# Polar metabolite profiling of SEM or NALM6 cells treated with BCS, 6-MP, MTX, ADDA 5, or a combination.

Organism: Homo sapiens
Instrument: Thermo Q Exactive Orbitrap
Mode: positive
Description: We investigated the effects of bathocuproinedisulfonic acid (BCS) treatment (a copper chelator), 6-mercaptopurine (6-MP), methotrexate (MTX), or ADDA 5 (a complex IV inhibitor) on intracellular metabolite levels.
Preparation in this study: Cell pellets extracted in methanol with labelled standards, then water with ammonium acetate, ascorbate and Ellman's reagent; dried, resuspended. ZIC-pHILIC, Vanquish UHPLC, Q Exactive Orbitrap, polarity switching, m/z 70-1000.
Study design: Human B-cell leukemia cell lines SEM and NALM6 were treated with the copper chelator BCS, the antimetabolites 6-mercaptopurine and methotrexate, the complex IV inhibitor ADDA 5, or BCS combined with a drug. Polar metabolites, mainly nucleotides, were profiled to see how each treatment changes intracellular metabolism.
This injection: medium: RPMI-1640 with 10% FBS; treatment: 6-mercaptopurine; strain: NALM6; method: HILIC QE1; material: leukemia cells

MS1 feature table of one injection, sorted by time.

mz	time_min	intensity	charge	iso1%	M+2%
395.161	8.41	1.5e5	-	-	-
136.021	8.41	1.4e5	-	-	-
199.071	8.41	1.3e5	-	-	-
355.067	8.41	1.2e5	-	-	-
128.070	8.41	1.1e5	-	-	-
143.034	8.41	1.1e5	-	-	-
168.068	8.41	8.5e4	-	-	-
148.107	8.44	5.1e5	-	-	-
130.045	8.44	4.9e5	-	-	-
148.070	8.44	4.3e5	-	-	-
130.055	8.44	4.0e5	-	-	-
85.028	8.44	3.7e5	-	-	-
508.109	8.44	3.0e5	-	-	-
786.598	8.44	2.1e5	-	-	-
253.118	8.44	1.9e5	-	-	-
227.102	8.44	1.7e5	-	-	-
203.114	8.44	1.6e5	-	-	-
331.113	8.44	1.5e5	-	-	-
362.156	8.44	1.3e5	-	-	-
106.086	8.44	1.3e5	-	-	-
91.723	8.44	1.3e5	-	-	-
350.156	8.44	1.2e5	-	-	-
136.112	8.44	1.2e5	-	-	-
130.090	8.44	1.1e5	-	-	-
89.055	8.44	1.1e5	-	-	-
584.144	8.44	1.1e5	-	-	-
71.073	8.44	8.0e4	-	-	-
391.097	8.47	3.9e5	-	-	-
148.079	8.47	3.1e5	-	-	-
193.060	8.47	2.2e5	-	-	-
85.076	8.47	1.9e5	-	-	-
184.097	8.47	1.7e5	-	-	-
384.114	8.47	1.4e5	-	-	-
290.240	8.47	1.3e5	-	-	-
460.202	8.49	5.7e5	1	20	-
257.076	8.49	5.2e5	-	-	-
302.098	8.49	5.0e5	-	-	-
198.051	8.49	4.6e5	-	-	-
184.139	8.49	4.2e5	-	-	-
184.086	8.49	3.9e5	-	-	-
